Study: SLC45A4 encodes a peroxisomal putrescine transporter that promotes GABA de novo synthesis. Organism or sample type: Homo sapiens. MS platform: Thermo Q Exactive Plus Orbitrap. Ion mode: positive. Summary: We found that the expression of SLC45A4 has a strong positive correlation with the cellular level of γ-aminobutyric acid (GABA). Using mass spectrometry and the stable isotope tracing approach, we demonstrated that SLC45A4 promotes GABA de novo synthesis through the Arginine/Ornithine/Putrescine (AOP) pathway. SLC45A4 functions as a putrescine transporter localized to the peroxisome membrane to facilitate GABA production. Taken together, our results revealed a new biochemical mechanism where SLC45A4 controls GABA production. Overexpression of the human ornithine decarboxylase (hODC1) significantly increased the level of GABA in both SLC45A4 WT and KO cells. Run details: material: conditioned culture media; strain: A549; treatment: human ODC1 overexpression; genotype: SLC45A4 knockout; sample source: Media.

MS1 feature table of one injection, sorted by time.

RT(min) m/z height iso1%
16.20 170.137 4.4e4 -
16.20 241.105 4.3e4 -
16.20 240.990 4.1e4 -
16.21 230.989 4.0e4 -
16.22 429.275 4.6e4 -
16.22 365.136 4.0e4 -
16.22 240.108 4.2e4 -
16.25 218.139 4.5e4 -
16.25 210.113 6.3e4 -
16.25 193.118 5.7e4 -
16.25 296.170 4.9e4 -
16.25 200.023 4.3e4 -
16.25 724.469 4.0e4 -
16.26 212.128 4.3e4 -
16.26 141.102 4.3e4 -
16.27 163.112 1.1e5 -
16.27 202.144 7.1e4 -
16.27 111.081 8.2e4 -
16.27 211.097 7.4e4 -
16.27 238.092 5.6e4 -
16.27 222.149 4.2e4 -
16.27 120.102 4.1e4 -
16.28 242.175 1.2e5 -
16.28 228.144 9.8e4 -
16.28 155.107 5.9e4 -
16.28 214.180 4.4e4 -
16.28 197.128 4.3e4 -
16.29 234.134 1.6e5 -
16.29 280.162 1.4e5 -
16.29 636.417 8.5e4 -
16.29 213.153 5.7e4 -
16.29 210.134 2.9e5 -
16.29 139.075 4.6e4 -
16.30 151.087 4.4e4 -
16.30 389.258 6.4e4 -
16.30 200.023 4.0e4 -
16.32 141.091 4.8e4 -
16.32 272.258 4.1e4 -
16.33 131.045 1.1e5 -
16.33 141.102 4.3e4 -
16.33 354.264 4.9e4 -
16.33 451.288 4.8e4 -
16.36 183.102 1.3e5 -
16.36 184.118 7.7e4 -
16.36 181.134 4.9e4 -
16.36 372.259 6.0e4 -
16.36 503.330 4.4e4 -
16.36 216.123 4.3e4 -
16.36 182.139 4.2e4 -
16.36 168.066 4.1e4 -
16.37 393.265 1.0e5 -
16.37 195.114 7.6e4 -
16.37 158.118 5.3e4 -
16.37 197.089 4.5e4 -
16.37 201.123 4.0e4 -
16.38 107.071 1.2e5 -
16.38 150.091 4.7e4 -
16.39 268.175 4.1e4 -
16.41 182.081 4.5e4 -
16.41 183.113 4.3e4 -
16.42 124.040 4.8e4 -
16.43 97.065 6.0e4 -
16.43 244.166 4.1e4 -
16.43 376.211 4.1e4 -
16.44 271.079 1.5e5 -
16.44 198.113 5.7e4 -
16.44 213.148 4.0e4 -
16.44 183.062 4.0e4 -
16.45 211.097 7.0e4 -
16.45 217.118 5.8e4 -
16.45 205.143 5.5e4 -
16.45 170.137 5.0e4 -
16.45 153.102 4.6e4 -
16.45 433.284 4.3e4 -
16.45 256.264 4.1e4 -
16.45 259.115 4.1e4 -
16.45 150.113 4.0e4 -
16.45 240.108 4.0e4 -
16.47 371.252 6.1e4 -
16.48 244.191 1.5e5 -
16.48 197.121 9.2e4 -
16.48 112.076 6.0e4 -
16.48 151.087 4.1e4 -
16.50 203.053 4.6e4 -
16.50 433.284 4.0e4 -
16.52 206.102 4.1e4 -
16.53 195.114 7.9e4 -
16.53 160.062 4.2e4 -
16.53 97.040 1.6e5 -
16.53 451.288 4.8e4 -
16.53 211.133 4.6e4 -
16.53 266.123 4.1e4 -
16.54 170.118 1.9e5 -
16.54 281.159 4.5e4 -
16.54 100.051 4.2e4 -
16.54 198.185 4.1e4 -
16.54 227.212 4.7e4 -
16.54 111.067 4.3e4 -
16.54 278.211 4.2e4 -
16.55 211.096 7.1e4 -
16.55 141.066 5.2e4 -
16.55 414.270 4.3e4 -
16.55 141.102 4.0e4 -
16.56 302.269 5.3e4 -
16.56 433.284 5.0e4 -
16.57 606.369 4.6e4 -
16.57 216.123 4.5e4 -
16.57 194.139 4.0e4 -
16.59 121.065 6.6e4 -
16.60 190.107 4.1e4 -
16.60 181.170 4.3e4 -
16.61 354.264 4.6e4 -
16.61 200.968 4.4e4 -
16.61 283.175 1.5e5 -
16.61 195.114 7.2e4 -
16.62 351.178 5.5e4 -
16.62 194.147 4.2e4 -
16.62 151.087 4.1e4 -
16.63 123.056 2.4e5 -
16.63 214.983 5.2e4 -
16.63 216.159 4.9e4 -
16.63 186.149 4.0e4 -
16.63 186.953 4.5e4 -
16.64 230.175 6.8e4 -
16.64 503.330 5.4e4 -
16.64 201.123 4.3e4 -
16.64 473.301 4.2e4 -
16.64 276.196 4.7e4 -
16.65 209.129 8.0e4 -
16.65 206.129 4.3e4 -
16.65 130.159 4.1e4 -
16.65 246.170 4.1e4 -
16.66 146.980 2.6e5 -
16.66 89.071 1.5e5 -
16.66 207.159 5.0e4 -
16.67 217.107 3.0e5 -
16.67 606.370 4.5e4 -
16.67 724.469 4.2e4 -
16.68 179.128 5.3e4 -
16.70 153.102 4.0e4 -
16.70 211.096 7.3e4 -
16.70 302.196 4.6e4 -
16.70 168.066 4.1e4 -
16.71 227.128 7.6e4 -
16.71 153.091 6.8e4 -
16.71 151.087 4.2e4 -
16.71 213.160 4.2e4 -
16.72 132.102 2.8e5 -
16.72 131.070 2.4e5 -
16.72 166.086 1.2e5 -
16.72 121.101 4.1e4 -
16.73 360.223 1.2e5 -
16.73 205.107 4.4e4 -
16.73 268.175 4.3e4 -
16.73 141.102 4.5e4 -
16.74 123.117 4.3e4 -
16.75 151.087 4.6e4 -
16.76 178.107 9.1e4 -
16.76 451.288 5.4e4 -
16.76 376.211 4.5e4 -
16.76 429.275 4.2e4 -
16.76 186.149 4.1e4 -
16.78 606.370 5.0e4 -
16.78 252.189 4.0e4 -
16.79 100.087 4.0e4 -
16.81 195.114 7.8e4 -
16.81 120.102 4.0e4 -
16.82 115.076 8.2e4 -
16.82 256.263 4.3e4 -
16.83 142.086 5.8e4 -
16.83 194.147 5.0e4 -
16.83 216.160 4.3e4 -
16.83 168.066 4.0e4 -
16.86 197.128 4.6e4 -
16.86 100.051 4.1e4 -
16.87 313.257 2.3e5 -
16.87 119.086 9.7e4 -
16.87 156.102 7.3e4 -
16.87 355.233 7.0e4 -
16.88 227.175 4.8e4 -
16.88 240.108 4.2e4 -
16.89 124.097 9.6e4 -
16.89 211.096 5.8e4 -
16.89 216.123 4.0e4 -
16.89 101.035 7.2e4 -
16.90 186.113 9.0e4 -
16.91 111.067 4.1e4 -
16.92 327.201 4.4e4 -
16.92 214.180 4.2e4 -
16.92 133.086 2.2e5 -
16.92 220.925 1.6e5 -
16.92 178.022 1.4e5 -
16.92 282.118 4.8e4 -
16.92 76.095 4.4e4 -
16.92 123.117 4.2e4 -
16.93 93.121 4.2e4 -
16.94 177.112 8.4e4 -
16.95 166.052 5.1e4 -
16.95 240.152 8.5e4 -
16.96 219.123 9.4e4 -
